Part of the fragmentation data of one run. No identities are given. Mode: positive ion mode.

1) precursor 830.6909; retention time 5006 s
183.9818  999 / 574.4477  44 / 771.8269  31 / 812.5887  43 / 813.6014  50

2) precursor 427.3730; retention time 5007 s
101.0586  554 / 106.8775  30 / 109.0997  35 / 111.0427  999 / 129.0530  683 / 139.1092  42 / 147.0629  56 / 185.1154  80 / 203.1263  49 / 224.9750  36 / 234.1081  39 / 269.2093  37 / 295.1492  50 / 300.9491  44 / 308.9167  30 / 312.9197  51 / 353.1891  35

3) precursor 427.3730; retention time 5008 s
111.0641  32 / 128.9689  123 / 185.1295  40 / 269.1741  999 / 287.1670  274 / 315.2875  97 / 367.1162  116 / 369.1761  36 / 409.3139  140 / 410.1936  47

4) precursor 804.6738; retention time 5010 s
184.0060  999 / 185.0405  72 / 566.7806  44 / 591.4314  221 / 619.9030  49 / 621.6719  125 / 636.6666  45 / 663.5569  209 / 666.1018  72 / 672.6237  50 / 682.3768  55 / 693.9976  67 / 744.5803  199 / 745.5474  59 / 761.6033  80 / 786.5652  393 / 787.6763  240 / 795.6348  65

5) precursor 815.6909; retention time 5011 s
184.0489  999 / 559.4163  363 / 573.6086  104 / 615.6464  128 / 627.6151  164 / 689.2645  109 / 699.5450  149 / 728.3823  104 / 741.6283  104 / 755.3108  112 / 755.9689  201 / 756.5894  204 / 757.3848  179 / 771.8704  220 / 791.9635  193 / 797.6770  883 / 798.5377  468 / 806.1096  148

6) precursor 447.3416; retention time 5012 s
99.0965  109 / 141.1189  547 / 149.0068  55 / 289.0845  999 / 307.1651  302 / 387.2274  66 / 389.0712  73 / 429.3501  135 / 430.1049  65

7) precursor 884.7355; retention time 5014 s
184.0065  999 / 185.0549  36 / 504.2793  49 / 600.6367  50 / 601.8506  33 / 620.5591  46 / 824.6421  148 / 825.9706  64 / 866.1764  146 / 866.9641  46 / 867.9518  55

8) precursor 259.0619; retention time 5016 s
90.0949  102 / 135.1790  54 / 151.1654  77 / 157.0529  77 / 161.0814  80 / 163.1932  62 / 165.0577  62 / 185.1973  116 / 199.1302  430 / 200.1279  105 / 201.1508  150 / 203.1992  104 / 215.1509  95 / 216.0841  64 / 217.0419  587 / 227.1863  107 / 241.0586  999 / 242.1107  132

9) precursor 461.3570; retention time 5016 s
95.0844  40 / 97.1001  57 / 109.1002  62 / 121.1002  68 / 123.1153  61 / 137.9987  191 / 149.0214  314 / 166.8651  34 / 179.0241  125 / 206.9798  75 / 222.9733  999 / 223.9750  337 / 224.9756  270 / 264.9849  46 / 406.4211  33 / 459.1859  43

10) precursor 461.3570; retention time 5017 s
155.1922  90 / 289.1734  255 / 302.6998  83 / 303.3684  362 / 307.2435  161 / 321.3185  200 / 373.2794  144 / 376.1990  95 / 399.4453  169 / 401.3175  837 / 403.2912  999 / 415.3871  85 / 417.9210  102 / 425.4201  90 / 443.2619  858 / 444.3601  661 / 452.4510  195 / 453.1544  89

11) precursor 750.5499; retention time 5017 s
184.0707  999 / 185.0743  184 / 186.0750  62 / 361.2684  41 / 387.2831  78 / 398.9885  112 / 399.9912  83 / 400.9913  225

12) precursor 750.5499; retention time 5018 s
184.0536  566 / 185.0263  166 / 361.3351  181 / 364.2928  373 / 387.2536  245 / 390.2220  616 / 511.4006  164 / 558.3973  115 / 609.6751  127 / 665.1121  284 / 689.6577  244 / 690.4495  397 / 692.0599  783 / 693.1823  172 / 707.4974  417 / 732.4175  999 / 733.5638  431 / 741.5331  132

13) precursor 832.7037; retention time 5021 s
184.0050  999 / 185.0234  121 / 186.0706  54 / 355.1282  35 / 576.8833  61 / 706.6508  32 / 772.5593  53 / 789.6112  37 / 814.5610  76 / 815.6932  64

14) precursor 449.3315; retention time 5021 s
109.0987  232 / 137.9979  236 / 155.8899  160 / 179.0239  780 / 193.1913  162 / 205.9661  229 / 207.9667  204 / 224.9761  420 / 264.9778  323 / 265.0024  269 / 265.9815  286 / 266.0037  383 / 266.9833  999 / 295.7935  166 / 304.9413  446 / 421.8395  164

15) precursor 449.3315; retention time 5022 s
141.1305  95 / 179.0750  83 / 290.2544  209 / 291.2068  130 / 350.3594  78 / 365.2705  71 / 375.1418  79 / 389.2324  797 / 390.1329  84 / 391.0524  482 / 393.2129  114 / 405.2314  98 / 406.0241  167 / 406.8756  127 / 408.2088  108 / 413.9847  122 / 431.4320  999 / 432.2307  257

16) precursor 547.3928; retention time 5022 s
133.0846  145 / 179.0237  48 / 193.0105  124 / 263.0156  133 / 292.2311  31 / 305.1345  999 / 467.2105  51

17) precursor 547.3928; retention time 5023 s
305.1143  999 / 323.1174  157 / 417.2611  84 / 435.1899  563 / 487.1694  128 / 489.2961  63 / 524.8718  32 / 528.5732  36 / 529.5877  241 / 530.4592  363 / 538.3861  46

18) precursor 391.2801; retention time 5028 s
113.0535  271 / 148.9490  810 / 166.9689  179 / 260.9672  224 / 279.1135  999 / 331.0807  31 / 373.2906  71

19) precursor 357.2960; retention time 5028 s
106.8709  54 / 115.0375  999 / 123.1161  57 / 207.9704  72 / 224.9735  93 / 266.9990  84 / 268.9922  118 / 273.9727  79 / 283.1697  59 / 285.0074  181 / 286.0055  123 / 287.0029  676 / 296.9146  92 / 314.9225  113 / 315.0093  92 / 332.9315  150 / 339.1934  75 / 357.2918  244

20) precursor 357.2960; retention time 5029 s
115.0660  294 / 133.0401  147 / 227.1896  132 / 245.2346  999 / 268.1336  96 / 269.1497  98 / 271.1692  55 / 283.2594  156 / 286.2524  60 / 297.1603  159 / 299.1690  129 / 311.2450  85 / 315.2371  59 / 321.3064  59 / 322.1511  65 / 325.1983  58 / 339.3111  727 / 340.2511  187

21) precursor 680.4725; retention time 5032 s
249.2479  49 / 292.1625  71 / 311.3273  47 / 340.1899  61 / 582.3768  60 / 595.1949  111 / 606.6257  118 / 608.5438  47 / 619.9566  87 / 620.7267  106 / 622.0349  199 / 622.9359  53 / 624.4250  218 / 636.6856  61 / 644.4652  74 / 645.4811  87 / 662.4923  999 / 663.5293  691

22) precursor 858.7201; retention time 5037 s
184.0287  999 / 184.9852  60 / 594.4498  47 / 840.4410  47 / 841.6738  64

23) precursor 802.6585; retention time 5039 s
184.0314  999 / 546.4837  38 / 690.1571  35 / 741.1208  45 / 743.5599  52 / 744.4656  71 / 758.8925  40 / 759.6803  73 / 774.4081  30 / 784.5581  75

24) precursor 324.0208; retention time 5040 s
263.9523  999 / 264.9334  420 / 268.1357  35 / 278.1448  32 / 305.2840  58 / 306.1781  185 / 307.0833  70

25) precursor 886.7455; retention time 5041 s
184.0796  999 / 185.1048  114 / 356.2006  83 / 534.5380  75 / 604.2930  147 / 618.6016  116 / 630.5487  123 / 734.4608  95 / 796.8472  135 / 801.6449  93 / 804.4857  87 / 826.4603  474 / 827.3298  97 / 828.3217  128 / 841.0242  193 / 844.5728  118 / 868.5931  431 / 869.4462  230

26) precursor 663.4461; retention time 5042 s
439.1973  133 / 495.2597  999 / 551.3207  685 / 607.3828  187

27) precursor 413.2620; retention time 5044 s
188.9782  38 / 255.2443  69 / 269.2292  32 / 301.1320  999 / 301.9126  69 / 353.2250  106 / 354.2383  44 / 355.1842  47 / 371.1021  48 / 394.3493  32 / 395.3321  193 / 396.2488  35

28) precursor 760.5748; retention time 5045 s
184.0194  999 / 281.0782  32 / 505.1364  55 / 547.4443  60 / 619.7688  43 / 702.4181  42 / 742.3718  79 / 743.4673  111

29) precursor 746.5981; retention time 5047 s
183.9863  999 / 547.4095  85 / 605.6135  281 / 686.3961  38 / 688.4792  30 / 703.5278  45 / 728.3811  100 / 729.5321  87

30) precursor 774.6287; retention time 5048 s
183.9819  999 / 185.9880  36 / 411.3742  42 / 476.1699  36 / 633.6294  54 / 669.7397  34 / 715.5142  63 / 731.6323  197 / 756.6807  121 / 757.6545  83 / 761.0573  34

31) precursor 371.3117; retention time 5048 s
101.0587  273 / 104.9911  186 / 106.0848  116 / 111.0427  684 / 116.9668  149 / 129.0530  648 / 133.0843  270 / 147.0628  129 / 149.0434  60 / 177.1096  56 / 195.0333  921 / 266.9949  208 / 268.2600  145 / 285.0058  849 / 285.9031  191 / 328.8935  60 / 329.0038  87 / 355.0654  999

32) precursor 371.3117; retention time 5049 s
128.9651  159 / 146.9808  176 / 241.1671  199 / 259.1115  656 / 311.0894  54 / 353.1917  90 / 354.3464  85 / 355.0547  999

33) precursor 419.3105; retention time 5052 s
95.0849  53 / 117.0688  57 / 123.0788  49 / 135.0786  234 / 149.0212  999 / 191.1358  43 / 209.8256  41 / 222.9745  60 / 266.9838  81 / 275.9682  106 / 296.2913  43 / 299.9706  54 / 318.9621  121 / 359.0408  85 / 360.8338  383 / 361.1684  64

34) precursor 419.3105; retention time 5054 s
127.1237  495 / 149.0880  149 / 275.1254  999 / 293.1436  266 / 359.0514  239 / 360.1770  47 / 361.2079  72 / 375.2518  43 / 383.3932  39 / 401.2873  272 / 402.2392  136

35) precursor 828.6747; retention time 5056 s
184.0679  999 / 546.5431  40 / 560.4741  48 / 572.8279  173 / 573.4544  38 / 574.5487  41 / 576.5090  38 / 588.5591  48 / 600.6411  41 / 626.7189  39 / 687.7489  49 / 743.6575  60 / 768.5642  41 / 769.5920  113 / 771.3378  93 / 793.7782  47 / 810.6945  326 / 811.6007  458

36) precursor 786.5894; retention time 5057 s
184.0086  999 / 598.5872  40 / 600.3331  38 / 604.4033  30 / 656.4086  31 / 712.7362  52 / 719.8694  49 / 726.5698  125 / 727.5374  79 / 728.4779  52 / 768.3728  159 / 769.4342  76 / 770.1349  39

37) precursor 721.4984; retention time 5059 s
183.9872  999 / 185.0998  98 / 464.9039  72 / 595.5624  136 / 631.4540  72 / 635.8115  93 / 660.8604  90 / 661.6422  225 / 663.0715  105 / 664.4391  129 / 677.2435  109 / 679.6018  72 / 685.5599  146 / 689.4652  72 / 694.4960  69 / 703.2609  491 / 704.2646  151 / 707.4595  73

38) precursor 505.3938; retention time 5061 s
291.0472  62 / 305.0410  60 / 343.2502  69 / 351.3337  60 / 411.3287  66 / 443.1141  104 / 445.3086  295 / 446.2060  95 / 447.3297  318 / 461.2831  76 / 462.3969  109 / 463.2651  85 / 469.3207  82 / 487.4025  999 / 488.3342  653 / 490.1520  62 / 493.7911  68 / 496.9799  457

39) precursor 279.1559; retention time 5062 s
95.0843  394 / 109.0999  221 / 121.0993  176 / 123.0790  240 / 123.1150  300 / 135.1146  228 / 149.0214  999 / 201.0437  172 / 205.9728  170 / 206.9694  168 / 207.9694  193 / 218.9056  331 / 219.0364  614 / 222.9754  166 / 236.9991  212 / 243.2077  220 / 261.1599  258 / 261.2144  184

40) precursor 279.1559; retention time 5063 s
137.1105  110 / 148.1393  57 / 149.0437  164 / 153.1258  60 / 161.1239  56 / 167.0311  137 / 177.2153  81 / 179.1323  60 / 191.1630  96 / 205.1282  807 / 219.0309  269 / 221.0954  302 / 222.2424  87 / 233.0290  87 / 234.1108  144 / 237.2609  73 / 261.1606  999 / 262.1474  137

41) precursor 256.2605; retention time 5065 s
127.1567  34 / 137.1269  35 / 138.0979  73 / 150.1682  35 / 154.1688  92 / 156.2021  76 / 169.1196  73 / 186.1700  36 / 195.0546  54 / 196.0735  220 / 197.0640  38 / 198.1888  143 / 210.1978  112 / 211.1584  43 / 213.9021  176 / 220.2172  212 / 238.1564  999 / 239.1797  394

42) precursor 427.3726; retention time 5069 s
101.0586  461 / 111.0427  999 / 129.0531  739 / 147.0633  67 / 185.1144  81 / 203.1246  41 / 224.9718  33 / 234.1080  41 / 269.2065  127 / 300.9511  54 / 308.9187  32 / 312.9166  45 / 353.1864  33

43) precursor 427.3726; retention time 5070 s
111.0797  46 / 129.0074  126 / 185.0895  40 / 269.1728  999 / 287.2051  238 / 315.2337  61 / 367.1015  91 / 369.2033  39 / 409.3590  134 / 410.2368  92

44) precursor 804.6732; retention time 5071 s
184.0334  999 / 184.9658  68 / 484.2809  46 / 566.6940  45 / 588.5397  51 / 591.3870  95 / 621.7315  62 / 661.5424  52 / 663.5698  141 / 676.8518  48 / 716.3690  66 / 744.4260  198 / 745.4844  167 / 746.8037  95 / 762.1077  90 / 768.5370  106 / 786.6239  248 / 787.6541  198

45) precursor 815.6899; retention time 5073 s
184.1052  999 / 185.0366  138 / 488.9684  115 / 537.0584  206 / 541.5946  113 / 558.5256  198 / 559.5432  252 / 633.4130  89 / 674.4479  101 / 722.4426  104 / 731.5212  110 / 753.4874  128 / 754.5426  164 / 755.2736  160 / 756.5055  792 / 797.7832  630 / 798.5769  343 / 799.4966  124

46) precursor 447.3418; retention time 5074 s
99.0115  98 / 141.1381  576 / 149.1008  56 / 289.1622  999 / 307.2621  245 / 387.2151  100 / 388.2261  38 / 389.1796  112 / 405.2108  52 / 429.4369  185 / 430.3463  55 / 445.2616  34

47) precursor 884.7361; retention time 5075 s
184.0043  999 / 628.6366  40 / 799.4674  50 / 824.4630  106 / 825.7140  63 / 826.6233  36 / 857.3516  31 / 866.1757  36 / 866.8236  65

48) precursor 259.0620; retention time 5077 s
109.1422  83 / 156.9146  113 / 159.0992  146 / 162.0008  66 / 169.1991  94 / 173.9241  82 / 175.1113  118 / 185.1783  108 / 199.0618  482 / 200.1463  104 / 213.1067  243 / 215.2613  109 / 216.2744  77 / 217.1189  380 / 231.1246  164 / 238.9095  56 / 241.1770  999 / 242.0556  384

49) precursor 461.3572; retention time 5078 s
95.0845  95 / 97.1001  35 / 109.1001  70 / 123.1150  49 / 135.0792  40 / 135.1155  50 / 137.1300  43 / 137.9985  189 / 149.0216  416 / 161.9982  67 / 179.0245  154 / 205.9678  49 / 207.9615  56 / 222.9736  999 / 223.9753  367 / 224.9761  292 / 316.9009  40 / 459.1843  52

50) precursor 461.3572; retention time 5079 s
99.1146  131 / 155.1954  190 / 235.2318  63 / 263.2291  58 / 289.1648  204 / 303.1874  207 / 307.2402  80 / 329.2046  122 / 376.0068  122 / 384.9303  74 / 401.2327  553 / 403.2415  619 / 415.2678  110 / 419.1699  107 / 443.4071  999 / 444.3831  294 / 452.2919  365 / 459.3238  65

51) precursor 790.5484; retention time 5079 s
128.1051  97 / 133.0843  90 / 146.9793  50 / 164.0061  36 / 184.0708  999 / 185.0742  173 / 186.0752  68 / 649.5101  54

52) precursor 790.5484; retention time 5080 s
184.1433  103 / 397.2567  115 / 425.7430  108 / 506.4102  188 / 534.4607  206 / 563.8230  102 / 591.4883  507 / 605.5785  479 / 618.9066  103 / 649.6104  204 / 652.3059  193 / 729.6033  155 / 730.5566  445 / 731.6282  999 / 754.6918  160 / 772.7103  465 / 773.6454  440 / 786.1849  102

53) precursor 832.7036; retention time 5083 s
183.9836  999 / 185.0522  67 / 355.1205  50 / 594.6183  32 / 633.3937  32 / 745.5651  41 / 773.6071  83 / 774.5486  46 / 796.5938  35 / 814.6069  143 / 815.7833  58 / 823.3038  43

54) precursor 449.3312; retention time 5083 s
142.1583  68 / 179.0998  65 / 289.1801  73 / 290.2679  87 / 291.2818  107 / 364.1278  64 / 389.1036  446 / 390.9719  308 / 393.2238  75 / 403.4454  104 / 404.3035  74 / 405.2364  66 / 406.1508  71 / 407.1521  72 / 431.3866  999 / 432.4010  227 / 433.2052  100 / 440.7095  212

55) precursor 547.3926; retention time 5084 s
133.0841  92 / 179.0247  42 / 193.0104  146 / 263.0153  100 / 292.2321  50 / 305.1343  999 / 467.2162  45

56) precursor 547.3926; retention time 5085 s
305.1266  999 / 323.1133  164 / 417.2664  84 / 435.2596  603 / 459.3662  32 / 487.2510  76 / 488.2102  40 / 489.3312  69 / 529.5045  206 / 530.5189  433 / 538.4731  52

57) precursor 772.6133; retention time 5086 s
184.0900  999 / 326.0701  40 / 410.7008  44 / 494.4755  33 / 508.4553  33 / 578.4771  38 / 585.5942  46 / 629.5220  31 / 678.4733  40 / 712.4209  150 / 713.4792  97 / 714.3071  84 / 729.8522  113 / 731.4014  82 / 743.8317  38 / 754.7748  177 / 755.6434  139 / 769.4153  39

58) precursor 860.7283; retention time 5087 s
183.9767  999 / 185.0677  206 / 186.2136  134 / 534.5375  54 / 597.1584  66 / 644.5970  57 / 675.7690  73 / 702.2064  48 / 719.7188  65 / 727.8928  72 / 773.5421  151 / 775.6100  51 / 800.5930  173 / 802.0778  55 / 806.9288  82 / 824.7853  56 / 842.5070  306 / 843.3596  174

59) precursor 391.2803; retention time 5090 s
113.1116  248 / 148.9373  855 / 166.9591  152 / 261.0324  248 / 279.0803  999 / 331.0912  41 / 373.1440  84 / 374.1469  35

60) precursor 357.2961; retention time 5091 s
115.0376  999 / 116.9670  101 / 209.0753  102 / 224.9755  136 / 266.9967  113 / 268.9915  130 / 269.1339  86 / 273.9745  98 / 285.0059  206 / 286.0063  140 / 287.0029  887 / 296.9162  110 / 314.9211  131 / 315.0084  111 / 315.1674  73 / 332.9320  93 / 339.2259  95 / 357.2968  199

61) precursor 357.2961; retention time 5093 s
114.9815  219 / 133.0772  193 / 219.1907  47 / 227.0251  150 / 245.0884  999 / 269.1075  125 / 274.1661  39 / 281.0525  44 / 283.0215  133 / 297.0024  191 / 298.2174  88 / 299.0852  56 / 313.0362  47 / 314.1765  95 / 315.3035  46 / 329.2552  43 / 339.2050  310 / 340.1701  119

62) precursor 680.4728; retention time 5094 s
297.3150  89 / 311.2886  86 / 531.8687  93 / 560.4808  61 / 568.9434  70 / 584.4199  67 / 595.1053  102 / 606.5713  86 / 620.4022  230 / 621.4250  137 / 622.2360  93 / 623.3659  78 / 624.5808  335 / 638.3044  61 / 644.4567  128 / 648.5666  72 / 662.5419  999 / 663.4434  705

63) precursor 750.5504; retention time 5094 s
95.0846  37 / 124.9983  37 / 184.0708  999 / 185.0743  217 / 186.0748  71 / 314.9001  50 / 315.8991  51 / 316.8998  101 / 398.9883  75 / 399.9909  85 / 400.9921  214

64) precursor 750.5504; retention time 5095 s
184.0817  563 / 185.0707  163 / 361.3459  122 / 364.2548  360 / 387.2549  235 / 390.2982  550 / 609.6132  149 / 663.5348  129 / 675.3590  104 / 689.6561  150 / 690.3842  274 / 692.0391  756 / 692.9503  267 / 693.6931  138 / 707.5948  173 / 714.1422  93 / 732.4917  999 / 733.5948  199

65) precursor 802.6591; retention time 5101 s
183.9831  999 / 519.3656  35 / 720.5585  32 / 744.0583  39 / 744.8876  34 / 766.4937  46 / 772.4449  38 / 784.7391  128 / 785.7275  56

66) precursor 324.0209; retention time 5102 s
263.9995  999 / 264.9769  488 / 266.2228  44 / 282.0953  39 / 305.2796  79 / 306.2755  230 / 307.1893  47

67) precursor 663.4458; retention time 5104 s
439.1977  135 / 495.2599  999 / 551.3210  696 / 607.3830  176

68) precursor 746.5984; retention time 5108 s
184.0243  999 / 547.4181  135 / 605.6191  372 / 685.8551  36 / 686.5854  57 / 702.4001  34 / 703.6149  69 / 728.2872  155 / 729.6464  110

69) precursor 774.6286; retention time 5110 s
184.0045  999 / 510.5675  32 / 651.7971  31 / 731.6155  151 / 738.5361  34 / 756.8558  104 / 757.7628  45

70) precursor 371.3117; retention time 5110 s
101.0586  288 / 104.9910  190 / 111.0428  750 / 116.9666  116 / 129.0531  850 / 133.0842  240 / 147.0633  201 / 177.1093  63 / 195.0334  964 / 205.9650  56 / 266.9949  191 / 268.2608  166 / 268.9480  54 / 285.0060  817 / 285.9023  173 / 310.9954  77 / 329.0048  69 / 355.0655  999

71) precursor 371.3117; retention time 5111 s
128.9872  164 / 147.0209  173 / 241.2051  202 / 259.1353  631 / 311.0230  42 / 353.2589  106 / 354.1458  41 / 355.0964  999

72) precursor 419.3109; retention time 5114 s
95.0839  58 / 109.1002  89 / 117.0684  68 / 123.0787  52 / 123.1159  50 / 135.0788  310 / 149.0214  999 / 179.0231  52 / 205.9613  51 / 206.9663  66 / 222.9744  65 / 224.9776  49 / 275.9708  140 / 318.9629  92 / 343.4074  50 / 359.0443  67 / 360.8345  343 / 377.0457  53

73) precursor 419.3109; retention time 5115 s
127.0355  465 / 148.9818  115 / 167.0378  37 / 195.0465  32 / 275.0607  999 / 289.0805  33 / 293.1817  434 / 359.0915  224 / 361.1537  102 / 375.2790  36 / 376.2147  31 / 378.1065  41 / 401.3001  322 / 402.3383  160 / 410.7915  40

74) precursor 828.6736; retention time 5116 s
184.0890  999 / 499.2549  40 / 508.5324  39 / 572.8682  117 / 645.6549  41 / 670.2104  70 / 725.3341  38 / 753.4778  36 / 767.1088  37 / 768.5858  206 / 769.8246  352 / 770.7196  82 / 784.5168  75 / 793.0020  55 / 795.5485  52 / 809.8718  87 / 810.7620  357 / 811.6676  209

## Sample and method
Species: Homo sapiens
MS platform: LTQ Orbitrap Velos
Study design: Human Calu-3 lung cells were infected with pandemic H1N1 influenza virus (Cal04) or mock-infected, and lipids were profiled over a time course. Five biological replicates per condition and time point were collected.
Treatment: mock infection
Time: 48 h
Material: cultured lung cells, lipid extract
Method: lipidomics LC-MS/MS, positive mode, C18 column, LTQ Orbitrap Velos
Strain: Calu-3
Extract: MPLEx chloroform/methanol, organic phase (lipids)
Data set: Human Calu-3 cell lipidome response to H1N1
